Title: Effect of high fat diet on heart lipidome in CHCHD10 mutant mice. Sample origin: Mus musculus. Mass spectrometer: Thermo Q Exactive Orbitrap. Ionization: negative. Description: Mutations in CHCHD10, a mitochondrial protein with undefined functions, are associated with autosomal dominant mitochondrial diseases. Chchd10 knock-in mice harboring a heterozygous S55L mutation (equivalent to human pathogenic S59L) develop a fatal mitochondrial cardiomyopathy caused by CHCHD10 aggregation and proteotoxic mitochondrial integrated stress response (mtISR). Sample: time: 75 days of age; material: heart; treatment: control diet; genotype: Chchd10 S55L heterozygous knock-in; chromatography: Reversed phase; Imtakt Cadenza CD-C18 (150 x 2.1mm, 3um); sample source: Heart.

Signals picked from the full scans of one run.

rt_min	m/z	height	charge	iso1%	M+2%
12.89	855.5060	6.9e4	-	-	-
13.01	806.5001	1.2e5	1	43	18
13.05	990.5497	9.8e4	1	60	22
13.05	939.5526	5.3e4	1	60	18
13.07	922.5627	5.5e5	1	58	20
13.07	904.4982	5.2e4	1	60	-
13.09	887.5078	1.0e5	1	57	17
13.09	717.4727	5.8e4	1	47	-
13.13	857.5202	2.4e5	1	49	16
13.15	947.5052	1.8e5	1	44	-
13.15	845.5357	7.1e4	1	47	-
13.22	1167.7031	2.0e5	1	72	25
13.24	660.4279	6.0e4	1	34	-
13.26	798.5310	8.4e4	1	46	11
13.28	634.4121	1.1e5	1	31	-
13.30	1151.7085	5.1e5	1	66	26
13.30	1219.6955	8.7e4	1	75	29
13.30	916.5344	6.9e4	-	-	-
13.30	907.5381	6.8e4	1	57	21
13.32	743.4888	1.3e5	1	44	-
13.36	869.5362	5.9e4	1	59	25
13.38	793.5045	6.7e4	1	58	-
13.40	784.4943	2.4e5	1	49	17
13.46	856.5156	7.4e4	-	-	-
13.52	745.5042	4.3e5	1	48	11
13.52	813.4916	6.0e4	1	54	20
13.54	890.5193	1.0e5	1	52	-
13.56	821.5357	1.2e5	-	-	-
13.56	839.5211	6.0e4	-	-	-
13.61	1177.7238	1.6e5	1	72	30
13.63	795.5197	5.2e5	1	47	13
13.63	1474.8295	1.7e5	1	86	39
13.63	863.5080	5.8e4	1	47	-
13.63	974.5204	5.8e4	-	-	-
13.67	824.5460	4.8e5	-	-	-
13.67	915.5521	1.6e5	-	-	-
13.67	892.5338	9.3e4	1	50	14
13.67	888.5342	8.6e4	1	57	-
13.67	652.4571	7.5e4	1	36	-
13.67	904.5125	7.1e4	1	58	-
13.69	966.5491	3.0e5	1	58	16
13.69	1034.5364	9.5e4	1	69	24
13.69	983.5383	7.7e4	-	-	-
13.69	826.5529	7.2e4	1	21	-
13.69	956.5204	5.6e4	1	53	-
13.69	841.5365	5.5e4	1	52	-
13.69	1051.5266	5.3e4	-	-	-
13.75	901.5415	8.0e4	1	60	23
13.77	966.4969	6.4e4	1	68	52
13.79	837.4910	2.4e5	1	40	-
13.79	949.5075	1.5e5	1	58	-
13.79	854.4816	1.2e5	-	-	-
13.79	905.4784	7.9e4	1	36	-
13.81	916.5327	1.7e5	1	61	-
13.81	984.5194	6.4e4	1	67	-
13.81	1017.4951	5.2e4	1	65	-
13.83	787.5238	7.0e4	1	71	27
13.85	834.5091	2.5e5	1	50	16
13.85	924.5773	8.5e4	1	56	25
13.87	719.5356	3.9e5	1	44	11
13.87	722.4990	8.2e4	1	43	-
13.87	743.4893	5.3e4	1	47	-
13.93	975.5246	6.9e4	-	-	-
13.95	907.5360	5.4e5	1	52	18
13.99	924.4836	8.4e4	1	48	-
13.99	855.4790	6.8e4	-	-	-
14.01	856.4964	3.3e5	1	38	12
14.01	907.4942	2.2e5	1	48	16
14.01	975.4803	8.6e4	1	44	-
14.01	901.4765	7.6e4	1	67	-
14.01	969.4636	6.0e4	1	54	-
14.05	760.4932	1.8e5	1	47	-
14.05	829.4805	1.5e5	1	52	30
14.05	588.4672	1.1e5	1	42	-
14.05	914.4575	5.0e4	1	32	50
14.07	897.4679	7.4e4	1	43	-
14.09	891.4792	1.1e5	1	36	20
14.09	914.5566	5.9e4	1	67	-
14.11	871.5505	5.5e4	1	73	21
14.13	828.4810	2.0e5	-	-	-
14.13	896.4683	8.6e4	-	-	-
14.13	913.4577	5.0e4	-	-	-
14.15	748.5136	1.2e5	1	40	-
14.15	762.5409	1.1e5	1	43	-
14.16	813.5386	1.8e5	-	-	-
14.16	949.5072	1.3e5	1	61	-
14.16	735.5215	7.1e4	-	-	-
14.18	798.5295	4.6e5	1	50	16
14.18	1027.5247	3.0e5	-	-	-
14.18	976.5298	1.1e5	1	58	-
14.18	878.2176	5.0e4	-	-	-
14.18	1129.4805	4.9e4	-	-	-
14.20	994.5218	1.1e5	1	56	-
14.20	1090.4794	9.6e4	1	67	53
14.20	786.5072	9.1e4	-	-	-
14.20	1001.5107	7.3e4	1	84	-
14.20	1043.4976	5.5e4	1	97	-
14.20	1016.4871	5.5e4	-	-	-
14.20	1157.4799	5.1e4	-	-	-
14.22	1024.4883	1.2e5	1	55	-
